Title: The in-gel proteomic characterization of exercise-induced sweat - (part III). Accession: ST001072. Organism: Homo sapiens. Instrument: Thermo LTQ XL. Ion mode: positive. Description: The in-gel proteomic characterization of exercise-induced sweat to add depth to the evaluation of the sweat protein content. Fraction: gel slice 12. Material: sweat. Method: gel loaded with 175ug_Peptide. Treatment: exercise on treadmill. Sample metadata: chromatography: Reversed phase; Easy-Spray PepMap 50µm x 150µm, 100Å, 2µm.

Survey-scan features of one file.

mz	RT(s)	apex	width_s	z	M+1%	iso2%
1036.712	770	1.1e4	118	-	-	-
844.816	770	9.5e3	98	-	-	-
1183.732	770	8.0e3	70	-	-	-
852.772	770	7.6e3	124	-	-	-
1134.715	770	7.0e3	70	-	-	-
578.883	770	6.5e3	108	-	-	-
904.751	770	6.2e3	68	-	-	-
832.762	770	6.2e3	69	-	-	-
696.847	776	8.7e4	150	-	-	-
446.888	776	1.8e4	120	-	-	-
577.899	776	1.3e4	36	-	-	-
859.804	776	7.2e3	60	-	-	-
1156.715	778	1.1e4	66	-	-	-
1047.758	778	1.1e4	88	-	-	-
917.800	778	1.0e4	75	-	-	-
1022.740	778	9.5e3	62	-	-	-
524.901	778	9.4e3	136	-	-	-
833.766	778	9.1e3	50	-	-	-
590.853	778	8.6e3	117	-	-	-
974.814	778	8.5e3	74	-	-	-
1053.775	778	7.5e3	57	-	-	-
854.811	778	6.4e3	74	-	-	-
1114.728	780	1.8e4	127	-	-	-
498.828	780	1.3e4	102	-	-	-
588.838	780	1.2e4	113	-	-	-
1026.756	780	9.3e3	84	-	-	-
722.851	780	8.4e3	93	-	-	-
1286.673	780	7.9e3	33	-	-	-
1105.715	780	6.2e3	76	-	-	-
860.788	784	1.2e4	151	-	-	-
911.783	784	1.0e4	99	-	-	-
1030.695	784	8.5e3	72	-	-	-
405.953	784	6.5e3	126	-	-	-
596.837	784	6.4e3	32	-	-	-
1166.669	786	8.5e3	132	-	-	-
724.813	786	8.3e3	177	-	-	-
725.867	786	7.1e3	60	-	-	-
1250.704	793	1.5e4	66	-	-	-
1020.739	793	1.3e4	84	-	-	-
775.808	793	1.2e4	120	-	-	-
1244.686	793	8.7e3	103	-	-	-
927.754	793	8.0e3	84	-	-	-
902.734	793	7.5e3	152	-	-	-
1522.020	793	6.4e3	39	-	-	-
612.813	794	2.1e4	93	-	-	-
482.855	794	1.7e4	107	-	-	-
394.904	794	1.2e4	173	-	-	-
674.852	794	9.3e3	163	-	-	-
726.827	794	6.3e3	61	-	-	-
842.777	797	2.0e4	144	-	-	-
884.764	797	2.0e4	112	-	-	-
833.826	797	6.8e3	54	-	-	-
702.803	802	1.1e4	43	1	67	-
1521.986	802	7.5e3	39	-	-	-
756.802	805	1.1e4	117	-	-	-
906.752	805	8.6e3	103	-	-	-
1148.704	805	7.4e3	72	-	-	-
509.874	808	2.0e4	139	-	-	-
1014.723	808	1.1e4	56	-	-	-
661.822	808	7.6e3	152	-	-	-
1027.694	808	6.9e3	19	-	-	-
540.814	808	6.6e3	136	-	-	-
854.772	808	6.3e3	130	-	-	-
900.736	812	1.6e4	111	-	-	-
720.811	812	7.6e3	117	-	-	-
1172.687	816	7.3e3	151	-	-	-
1163.667	817	7.9e3	107	-	-	-
823.764	817	7.2e3	88	-	-	-
634.803	826	9.6e3	106	-	-	-
570.827	826	8.6e3	42	-	-	-
392.909	827	1.1e4	117	-	-	-
614.810	827	7.3e3	112	-	-	-
891.717	829	6.4e3	174	-	-	-
770.778	830	1.0e4	56	-	-	-
1302.645	830	6.7e3	47	-	-	-
849.739	835	7.6e3	67	-	-	-
822.720	835	6.3e3	87	-	-	-
588.838	836	1.0e4	194	-	-	-
454.901	836	8.7e3	206	-	-	-
696.787	836	6.5e3	68	-	-	-
484.853	839	8.1e3	56	-	-	-
838.783	839	6.3e3	37	-	-	-
1156.713	839	6.2e3	29	-	-	-
625.784	846	6.3e3	38	-	-	-
706.802	850	1.3e4	130	-	-	-
376.899	858	1.4e4	164	-	-	-
846.753	858	7.7e3	48	-	-	-
764.761	860	9.1e3	113	-	-	-
848.735	860	7.3e3	37	-	-	-
439.867	861	7.2e3	92	-	-	-
833.767	861	7.0e3	37	-	-	-
761.759	863	1.1e4	52	-	-	-
907.689	863	6.8e3	48	-	-	-
430.853	865	1.2e4	40	-	-	-
628.786	867	1.5e4	151	-	-	-
566.828	870	1.1e4	134	-	-	-
570.827	870	7.5e3	39	-	-	-
587.854	878	7.4e3	170	-	-	-
535.849	881	7.6e3	30	-	-	-
1043.665	889	7.0e3	21	-	-	-
